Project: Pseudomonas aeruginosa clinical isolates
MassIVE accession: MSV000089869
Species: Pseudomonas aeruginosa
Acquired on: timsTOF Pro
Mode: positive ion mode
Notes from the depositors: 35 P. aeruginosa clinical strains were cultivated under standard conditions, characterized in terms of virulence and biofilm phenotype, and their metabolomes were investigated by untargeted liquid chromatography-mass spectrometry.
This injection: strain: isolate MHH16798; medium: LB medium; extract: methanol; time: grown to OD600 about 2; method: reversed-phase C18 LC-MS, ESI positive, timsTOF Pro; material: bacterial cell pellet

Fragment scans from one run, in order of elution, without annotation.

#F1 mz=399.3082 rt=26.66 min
tall, > 30 %:
399.309
medium, 10–30 %:
55.055
short, ≤ 10 %:
69.035; 90.979; 108.041; 109.050; 109.099; 141.092; 158.098; 163.074; 194.123; 262.064; 265.104; 350.178

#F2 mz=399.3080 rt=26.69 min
tall, > 30 %:
399.307
medium, 10–30 %:
81.019
short, ≤ 10 %:
95.011; 108.043; 132.014; 135.110; 158.965; 162.127; 173.082; 197.078; 199.131; 331.179; 352.210; 369.341

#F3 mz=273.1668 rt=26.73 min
tall, > 30 %:
273.167
medium, 10–30 %:
62.060; 147.000; 172.987
short, ≤ 10 %:
121.047; 155.086; 158.079; 173.992; 174.984; 179.075; 179.144; 209.002; 211.131; 245.097

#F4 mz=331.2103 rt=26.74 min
tall, > 30 %:
331.210
medium, 10–30 %:
134.095; 158.099; 171.104
short, ≤ 10 %:
60.080; 83.050; 98.983; 117.069; 144.085; 174.129; 258.129; 265.112; 270.241; 301.169

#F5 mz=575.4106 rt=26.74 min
tall, > 30 %:
575.414
short, ≤ 10 %:
59.061; 69.067; 107.966; 124.090; 132.080; 195.123; 213.150; 223.137; 292.208; 321.241; 342.323; 376.303; 535.397

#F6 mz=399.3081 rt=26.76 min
tall, > 30 %:
399.308
short, ≤ 10 %:
81.069; 83.085; 94.028; 101.071; 105.072; 111.122; 118.065; 143.076; 164.105; 171.110; 173.111; 198.130; 340.299

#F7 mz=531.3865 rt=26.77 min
tall, > 30 %:
531.386
medium, 10–30 %:
90.976; 184.112
short, ≤ 10 %:
101.073; 142.120; 158.963; 222.130; 239.161; 265.181; 292.207; 294.218; 307.224; 329.064; 352.297

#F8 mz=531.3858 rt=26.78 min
tall, > 30 %:
531.386
short, ≤ 10 %:
67.054; 179.003; 221.121; 226.160; 236.144; 243.062; 248.144; 258.955; 264.169; 329.103; 432.357; 458.375; 460.273

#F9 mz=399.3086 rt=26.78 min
tall, > 30 %:
399.309
medium, 10–30 %:
81.017; 81.024
short, ≤ 10 %:
101.071; 108.042; 129.987; 165.114; 171.101; 192.096; 194.114; 198.124; 199.131; 217.108; 381.747

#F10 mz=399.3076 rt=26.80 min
tall, > 30 %:
399.309
medium, 10–30 %:
81.018
short, ≤ 10 %:
60.045; 90.977; 97.024; 121.089; 142.124; 158.094; 172.107; 184.113; 192.139; 194.113; 313.202; 316.204

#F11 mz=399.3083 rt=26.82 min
tall, > 30 %:
399.307
medium, 10–30 %:
81.017; 210.108
short, ≤ 10 %:
87.043; 101.070; 122.061; 123.081; 150.091; 158.097; 190.111; 213.008; 214.250; 243.135; 369.341

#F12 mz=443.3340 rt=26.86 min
tall, > 30 %:
443.334
medium, 10–30 %:
134.097
short, ≤ 10 %:
59.061; 83.084; 121.099; 182.103; 199.133; 223.064; 231.205; 235.140; 238.153; 303.237; 306.206; 352.185

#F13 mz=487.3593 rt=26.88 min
tall, > 30 %:
487.360
medium, 10–30 %:
81.018; 165.111; 194.115; 280.203
short, ≤ 10 %:
101.071; 164.108; 166.116; 195.120; 245.080; 263.123; 306.236; 350.231; 485.484

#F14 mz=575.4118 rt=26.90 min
tall, > 30 %:
575.411
medium, 10–30 %:
380.331; 573.519
short, ≤ 10 %:
174.129; 196.109; 224.108; 237.146; 240.178; 265.178; 280.198; 296.148; 305.208; 310.247; 352.301

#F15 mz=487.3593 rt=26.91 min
tall, > 30 %:
487.360
medium, 10–30 %:
81.019; 165.111; 194.115
short, ≤ 10 %:
55.053; 80.947; 90.977; 108.041; 143.089; 150.087; 175.118; 221.116; 374.336; 485.322

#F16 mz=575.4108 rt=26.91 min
tall, > 30 %:
575.413
medium, 10–30 %:
573.519
short, ≤ 10 %:
101.072; 107.070; 185.118; 195.103; 195.125; 197.115; 214.160; 276.173; 308.152; 352.244; 460.389; 518.390

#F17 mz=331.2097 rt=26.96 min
tall, > 30 %:
331.211
medium, 10–30 %:
118.066; 194.116; 217.148
short, ≤ 10 %:
145.087; 158.094; 159.104; 170.102; 183.114; 208.114; 274.142; 286.145; 287.156; 316.193

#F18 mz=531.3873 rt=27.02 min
tall, > 30 %:
531.387
medium, 10–30 %:
238.159
short, ≤ 10 %:
87.043; 90.976; 93.076; 146.097; 194.998; 218.101; 224.148; 226.161; 266.188; 288.972; 296.229; 421.145

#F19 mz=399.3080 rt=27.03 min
tall, > 30 %:
399.308
medium, 10–30 %:
81.017
short, ≤ 10 %:
87.053; 90.976; 101.070; 102.128; 137.133; 150.087; 155.106; 158.097; 164.105; 172.110; 199.134; 273.137

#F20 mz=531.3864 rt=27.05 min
tall, > 30 %:
531.385
short, ≤ 10 %:
64.977; 90.978; 158.059; 171.106; 174.130; 183.097; 214.163; 226.160; 291.171; 332.195; 390.313; 420.361; 529.457

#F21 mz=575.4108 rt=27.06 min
tall, > 30 %:
575.413
short, ≤ 10 %:
185.110; 219.029; 223.137; 228.135; 236.134; 240.176; 252.176; 263.164; 268.201; 273.144; 293.202; 306.225; 573.432

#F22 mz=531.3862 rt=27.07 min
tall, > 30 %:
531.385
short, ≤ 10 %:
90.977; 95.086; 171.102; 188.110; 211.130; 224.143; 229.180; 240.175; 271.135; 292.201; 306.219; 355.327; 529.571

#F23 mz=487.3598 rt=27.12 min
tall, > 30 %:
487.360
medium, 10–30 %:
81.018; 165.111
short, ≤ 10 %:
60.045; 80.949; 90.976; 163.137; 166.114; 181.119; 194.115; 216.923; 226.950; 351.286; 376.297

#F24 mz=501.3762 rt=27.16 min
tall, > 30 %:
501.377
medium, 10–30 %:
57.068; 91.981; 158.961
short, ≤ 10 %:
90.977; 132.084; 159.967; 161.018; 171.151; 172.134; 248.144; 263.162; 329.302; 353.203

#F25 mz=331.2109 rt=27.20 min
tall, > 30 %:
331.212
medium, 10–30 %:
55.054; 117.060; 158.097; 171.102; 298.160; 299.154
short, ≤ 10 %:
73.026; 118.068; 157.090; 224.140; 261.150; 285.141; 285.262

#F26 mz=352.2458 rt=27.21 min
tall, > 30 %:
81.018; 194.117
medium, 10–30 %:
94.028; 165.112
short, ≤ 10 %:
80.946; 80.961; 90.977; 136.075; 166.114; 179.069; 192.099; 195.122; 235.097; 306.222

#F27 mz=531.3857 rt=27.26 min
tall, > 30 %:
531.385
short, ≤ 10 %:
158.097; 177.113; 197.124; 203.078; 223.137; 240.166; 252.171; 263.125; 265.092; 298.250; 417.337; 420.271; 490.438

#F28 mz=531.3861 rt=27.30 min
tall, > 30 %:
531.385
medium, 10–30 %:
129.071
short, ≤ 10 %:
67.055; 166.120; 168.094; 171.105; 191.027; 264.171; 266.183; 348.264; 405.339; 502.445; 529.428; 529.458

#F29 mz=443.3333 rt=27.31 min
tall, > 30 %:
443.335
short, ≤ 10 %:
90.976; 122.098; 189.102; 211.189; 238.955; 257.136; 261.136; 275.108; 286.152; 289.178; 305.115; 331.210; 403.302

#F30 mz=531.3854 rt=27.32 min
tall, > 30 %:
531.387
medium, 10–30 %:
90.977
short, ≤ 10 %:
59.059; 122.094; 184.112; 210.124; 213.145; 224.140; 252.173; 262.136; 265.968; 278.196; 461.381; 529.457

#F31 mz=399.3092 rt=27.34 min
tall, > 30 %:
399.307
medium, 10–30 %:
81.018; 90.976; 119.012; 165.113; 329.168
short, ≤ 10 %:
60.043; 94.025; 236.126; 274.149; 297.165; 311.294; 369.843; 397.366

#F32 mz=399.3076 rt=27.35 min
tall, > 30 %:
399.308
medium, 10–30 %:
210.109
short, ≤ 10 %:
81.018; 101.070; 102.131; 139.000; 165.110; 175.134; 194.021; 198.126; 217.103; 298.245; 299.180; 369.340

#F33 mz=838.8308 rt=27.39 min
tall, > 30 %:
90.977; 226.952
medium, 10–30 %:
156.954; 158.965; 362.927; 430.914
short, ≤ 10 %:
224.943; 292.929; 294.938; 360.918; 428.904; 496.890; 498.898; 566.884

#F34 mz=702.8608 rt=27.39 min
tall, > 30 %:
90.977; 226.952
medium, 10–30 %:
158.964
short, ≤ 10 %:
91.979; 156.955; 216.925; 224.942; 227.955; 288.923; 292.930; 293.934; 294.938; 362.928; 430.918

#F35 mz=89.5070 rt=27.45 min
tall, > 30 %:
55.934
medium, 10–30 %:
57.934; 59.930; 72.936; 81.937
short, ≤ 10 %:
53.939; 56.935; 60.930; 69.936; 71.928; 79.942; 80.940; 82.939; 83.936

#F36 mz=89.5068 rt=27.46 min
tall, > 30 %:
55.934; 77.998; 81.937; 82.996; 87.004
medium, 10–30 %:
57.934; 68.993; 72.937; 78.999; 83.997
short, ≤ 10 %:
71.928; 75.987; 81.999; 84.993

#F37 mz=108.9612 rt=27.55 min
tall, > 30 %:
68.993; 77.998; 82.996
medium, 10–30 %:
55.934; 81.938; 87.004; 97.000; 99.947
short, ≤ 10 %:
76.987; 77.003; 81.999; 88.004; 92.051; 100.943

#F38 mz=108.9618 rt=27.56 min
tall, > 30 %:
68.993; 77.999; 82.996; 97.000
medium, 10–30 %:
55.934; 67.934; 77.001; 81.937; 87.005; 99.948
short, ≤ 10 %:
62.990; 67.995; 79.972; 81.998

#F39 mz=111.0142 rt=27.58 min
tall, > 30 %:
77.999; 78.998; 82.996; 83.997; 97.000; 98.000
medium, 10–30 %:
55.934; 57.935; 67.937; 68.993; 79.996; 88.004; 98.998; 99.948

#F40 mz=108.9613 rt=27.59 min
tall, > 30 %:
55.934; 68.993; 77.998; 82.996; 87.003
medium, 10–30 %:
72.938; 81.937; 96.999; 99.949
short, ≤ 10 %:
67.952; 79.001; 81.998; 88.006; 100.942

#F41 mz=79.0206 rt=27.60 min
tall, > 30 %:
63.997; 79.021
medium, 10–30 %:
62.018
short, ≤ 10 %:
46.995; 56.481; 60.043; 60.480; 60.973; 61.011; 62.990; 65.480; 71.487; 71.986; 72.937

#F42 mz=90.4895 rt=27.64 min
tall, > 30 %:
55.934; 81.937
medium, 10–30 %:
57.934; 72.937
short, ≤ 10 %:
56.934; 59.930; 62.983; 71.932; 79.940; 81.884; 83.935

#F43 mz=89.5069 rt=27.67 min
tall, > 30 %:
55.934; 57.934; 81.938
medium, 10–30 %:
72.938
short, ≤ 10 %:
49.994; 53.938; 54.937; 56.933; 59.929; 60.985; 74.935; 75.987; 79.940; 86.960

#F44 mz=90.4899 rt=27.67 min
tall, > 30 %:
55.934; 57.935; 81.937
medium, 10–30 %:
59.931; 72.936
short, ≤ 10 %:
49.986; 53.937; 56.935; 61.928; 68.015; 71.989; 74.930; 77.993; 78.942

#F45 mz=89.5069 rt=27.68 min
tall, > 30 %:
55.934; 72.937
medium, 10–30 %:
53.938; 57.935; 59.930; 81.937
short, ≤ 10 %:
51.939; 56.933; 61.010; 63.022; 73.039; 77.942; 85.993; 87.936

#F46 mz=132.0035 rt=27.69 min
tall, > 30 %:
60.986; 62.982; 88.992; 90.988
medium, 10–30 %:
78.997; 80.992; 118.995
short, ≤ 10 %:
45.979; 55.934; 59.930; 67.935; 71.928; 90.903; 116.999

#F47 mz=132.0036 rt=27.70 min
tall, > 30 %:
60.986; 62.982; 88.992; 90.989
medium, 10–30 %:
72.937; 78.996
short, ≤ 10 %:
55.934; 59.929; 62.929; 80.993; 88.981; 89.990; 92.903; 118.993

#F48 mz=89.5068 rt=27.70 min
tall, > 30 %:
55.934; 57.934; 59.930
medium, 10–30 %:
55.980; 72.937; 79.942; 81.937
short, ≤ 10 %:
46.987; 52.940; 53.940; 54.937; 65.964; 71.929; 76.984

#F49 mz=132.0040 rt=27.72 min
tall, > 30 %:
60.986; 62.982; 88.992; 90.988
medium, 10–30 %:
78.997; 118.995
short, ≤ 10 %:
45.978; 55.934; 64.925; 67.934; 71.929; 72.936; 77.038; 90.905

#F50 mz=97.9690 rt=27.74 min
tall, > 30 %:
63.018; 72.022; 77.020; 77.999; 82.997
medium, 10–30 %:
55.020; 57.934; 64.025; 68.992; 69.022; 81.937; 81.959; 84.002; 87.004

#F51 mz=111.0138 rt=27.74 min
tall, > 30 %:
68.993; 77.999; 82.996; 83.996; 87.004
medium, 10–30 %:
55.935; 69.986; 70.012; 79.000; 92.004; 96.998; 97.998; 99.948; 106.018

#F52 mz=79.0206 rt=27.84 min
tall, > 30 %:
63.997; 79.021
medium, 10–30 %:
61.010
short, ≤ 10 %:
46.994; 48.974; 51.476; 59.978; 62.018; 62.989; 64.999; 65.479; 66.490

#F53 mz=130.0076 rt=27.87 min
tall, > 30 %:
60.986; 62.982; 88.993; 90.988
medium, 10–30 %:
78.997; 118.995
short, ≤ 10 %:
45.978; 67.935; 80.991; 84.080; 88.952; 97.006; 116.988; 118.985

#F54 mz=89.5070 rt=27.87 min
tall, > 30 %:
55.935; 77.998; 82.996
medium, 10–30 %:
53.939; 60.986; 68.993; 71.928; 81.937; 83.995; 87.004
short, ≤ 10 %:
73.937; 81.996

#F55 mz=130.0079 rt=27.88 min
tall, > 30 %:
78.997; 88.981; 116.988
medium, 10–30 %:
60.986; 86.017; 88.992
short, ≤ 10 %:
72.936; 80.999; 87.006; 87.989; 88.110; 101.995; 106.993; 117.989

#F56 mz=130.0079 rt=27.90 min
tall, > 30 %:
60.986; 78.996; 88.992; 90.989
medium, 10–30 %:
55.934; 57.933; 62.982; 67.934; 90.978
short, ≤ 10 %:
62.991; 71.929; 80.992; 88.966; 90.903

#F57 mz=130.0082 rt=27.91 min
tall, > 30 %:
78.997; 88.981; 116.988
medium, 10–30 %:
60.986; 88.991
short, ≤ 10 %:
67.933; 69.936; 77.999; 88.952; 90.002; 102.014; 106.992; 124.967; 130.009

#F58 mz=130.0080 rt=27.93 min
tall, > 30 %:
60.986; 88.993; 90.988
medium, 10–30 %:
71.929; 80.993; 89.989; 118.994
short, ≤ 10 %:
45.978; 51.939; 56.050; 56.964; 59.929; 70.065; 78.996

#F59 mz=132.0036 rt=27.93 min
tall, > 30 %:
60.986; 62.982; 88.992; 90.989
medium, 10–30 %:
117.071
short, ≤ 10 %:
45.979; 56.941; 59.931; 67.936; 78.995; 88.003; 92.981; 97.007; 118.996

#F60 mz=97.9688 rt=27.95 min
tall, > 30 %:
72.023; 77.020; 77.998; 80.974; 82.997
medium, 10–30 %:
67.992; 68.992; 72.942; 73.985; 80.961; 87.006; 97.968
short, ≤ 10 %:
62.989; 96.009
